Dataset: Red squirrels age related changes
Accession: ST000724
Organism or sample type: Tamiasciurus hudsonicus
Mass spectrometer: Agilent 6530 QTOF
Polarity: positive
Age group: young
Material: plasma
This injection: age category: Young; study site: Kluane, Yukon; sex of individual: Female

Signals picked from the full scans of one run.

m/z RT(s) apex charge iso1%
183.099 655 5.3e3 - -
180.034 655 3.6e3 - -
97.101 656 8.4e3 1 11
125.542 656 4.8e3 - -
415.165 656 1.6e4 1 23
206.139 656 1.4e4 1 18
203.128 656 7.1e3 1 14
268.087 656 6.7e3 - -
625.250 656 6.7e3 1 39
153.091 656 5.7e3 - -
143.107 656 5.2e3 - -
245.097 656 5.0e3 - -
603.269 657 1.9e4 1 30
134.547 657 1.3e4 1 4
227.062 657 1.1e4 1 16
431.137 657 7.0e3 - -
208.087 657 6.1e3 2 20
401.178 657 5.4e3 1 23
430.130 657 4.5e3 - -
135.079 657 4.3e3 - -
421.181 657 2.0e4 1 21
284.058 657 1.1e4 1 17
283.053 657 5.7e3 - -
126.096 657 3.9e3 - -
236.016 662 4.4e3 1 17
277.040 662 3.9e3 - -
246.022 663 9.5e3 1 17
189.023 663 6.1e3 1 10
235.029 663 4.1e3 - -
115.529 663 3.8e3 - -
339.090 663 3.5e3 - -
195.041 663 3.3e3 - -
653.336 663 1.9e4 1 33
648.380 663 7.7e3 1 28
631.353 663 4.5e3 1 37
230.050 663 4.4e3 - -
227.075 663 3.7e3 - -
327.172 664 7.3e3 2 29
316.181 664 3.2e3 2 26
335.685 664 5.5e3 2 32
255.121 667 7.0e3 1 15
143.963 667 3.2e3 - -
269.137 667 3.6e3 - -
224.105 668 3.3e3 - -
218.139 668 4.5e3 1 18
201.112 669 8.3e3 - -
383.169 674 9.7e3 1 22
288.217 674 4.6e3 1 19
167.142 674 4.2e3 1 13
169.122 674 6.8e3 1 16
209.095 675 1.2e4 1 15
151.051 675 3.8e3 1 16
237.111 675 3.3e3 - -
195.100 676 1.5e4 1 12
155.107 677 9.9e3 1 13
109.101 677 3.2e3 - -
917.637 678 3.1e3 - -
700.095 678 3.1e3 - -
318.166 678 1.0e4 2 32
917.436 678 3.4e3 - -
613.341 679 1.4e4 1 28
163.040 679 1.0e4 1 13
608.386 679 8.3e3 1 30
307.175 679 6.1e3 2 35
591.359 679 5.5e3 1 34
315.685 679 3.1e3 2 24
621.810 680 3.7e3 2 38
379.212 681 3.7e3 1 27
184.994 681 3.3e3 - -
213.146 682 3.2e3 1 17
302.196 683 4.8e3 1 18
229.142 690 7.3e3 - -
382.191 690 4.5e3 - -
692.406 692 7.4e3 1 32
697.363 693 1.9e4 1 37
349.186 693 1.4e4 2 32
357.698 693 1.4e4 2 32
338.195 693 7.9e3 2 33
675.380 693 4.8e3 1 34
239.127 693 3.6e3 - -
357.169 693 3.6e3 - -
267.122 694 7.1e3 1 18
197.115 694 2.0e4 1 12
157.122 694 1.7e4 1 11
139.112 694 1.4e4 1 13
273.161 694 7.7e3 1 22
121.098 694 3.2e3 - -
209.118 695 6.1e3 - -
184.991 696 3.5e3 - -
201.112 696 3.7e3 - -
185.118 698 3.5e3 - -
315.196 699 3.5e3 - -
791.339 699 5.3e3 2 89
374.254 700 1.9e4 1 22
246.114 701 3.6e3 1 23
131.050 701 3.2e3 - -
369.154 702 7.7e3 - -
184.990 702 3.7e3 - -
311.151 702 3.6e3 - -
267.121 703 1.8e4 - -
227.128 703 7.2e3 - -
211.095 704 1.2e4 1 17
171.102 704 5.2e3 1 13
383.169 705 6.9e3 - -
533.237 705 5.1e3 1 30
343.178 705 4.9e3 1 26
299.201 705 3.2e3 - -
143.960 706 4.4e3 - -
340.179 707 1.3e4 2 40
657.367 707 1.0e4 1 37
329.187 707 9.0e3 2 29
652.411 707 6.4e3 1 39
337.701 707 6.0e3 2 36
318.197 707 5.7e3 2 27
635.385 707 5.0e3 1 31
584.292 710 6.8e3 2 96
584.543 710 8.9e3 2 45
223.096 710 7.0e3 - -
191.085 711 9.9e3 1 15
213.066 711 4.6e3 - -
190.086 712 4.7e3 - -
143.107 715 5.4e3 1 18
125.096 715 4.6e3 - -
253.112 715 4.6e3 - -
183.100 716 1.0e4 - -
404.203 716 4.8e3 2 44
401.725 716 3.3e3 2 44
369.155 716 4.1e3 1 24
158.005 717 3.5e3 - -
267.123 717 1.0e4 - -
269.136 719 4.7e3 1 19
719.406 719 3.9e3 1 44
371.198 719 1.8e4 2 40
741.388 719 1.6e4 1 37
360.206 719 1.3e4 2 35
736.432 719 7.0e3 1 39
368.721 719 5.4e3 1 13
211.133 719 3.6e3 1 18
413.175 720 5.2e3 2 39
377.233 720 4.3e3 2 35
379.191 720 4.2e3 - -
297.171 721 6.0e3 1 18
361.144 722 4.3e3 - -
408.166 724 4.7e3 1 31
413.123 725 7.5e3 1 22
383.171 726 3.3e3 - -
269.138 726 3.1e3 - -
184.991 729 4.0e3 - -
362.192 733 1.6e4 2 38
701.393 733 7.3e3 1 35
696.439 733 5.3e3 1 37
359.713 734 1.1e4 2 33
351.201 734 1.1e4 2 34
340.210 734 7.9e3 2 33
348.723 734 3.6e3 2 45
679.412 734 3.4e3 1 32
184.993 735 3.6e3 - -
169.122 735 3.1e3 - -
213.148 735 3.3e3 1 22
209.117 736 1.1e4 - -
253.142 736 9.8e3 1 13
551.248 737 9.9e3 1 31
151.076 737 8.1e3 - -
317.212 737 7.6e3 1 21
493.244 737 3.7e3 1 34
546.292 737 3.5e3 1 31
299.200 737 4.5e3 1 30
249.111 738 1.9e4 1 16
227.129 738 5.6e3 - -
183.102 739 1.2e4 1 13
165.091 739 6.8e3 - -
224.103 739 4.0e3 - -
201.112 739 3.7e3 1 20
426.215 739 6.0e3 2 37
151.107 739 3.9e3 - -
423.737 740 4.2e3 2 46
137.096 740 4.0e3 - -
416.265 742 5.8e3 1 31
197.118 742 3.4e3 - -
382.219 744 1.9e4 2 39
785.414 744 1.1e4 1 43
390.734 744 7.4e3 2 45
399.247 744 6.6e3 2 42
435.187 744 5.4e3 2 37
780.458 744 5.0e3 - -
401.195 744 4.6e3 - -
393.212 744 1.9e4 2 43
763.431 744 3.3e3 1 35
247.109 745 3.8e3 - -
238.142 746 6.4e3 - -
216.161 746 3.9e3 - -
142.159 747 4.7e3 - -
198.150 747 4.3e3 - -
216.159 747 3.4e3 - -
155.107 747 1.3e4 1 12
173.117 748 3.6e3 - -
221.116 749 4.4e3 - -
265.108 753 3.5e3 - -
143.960 754 4.9e3 - -
221.116 757 5.2e3 - -
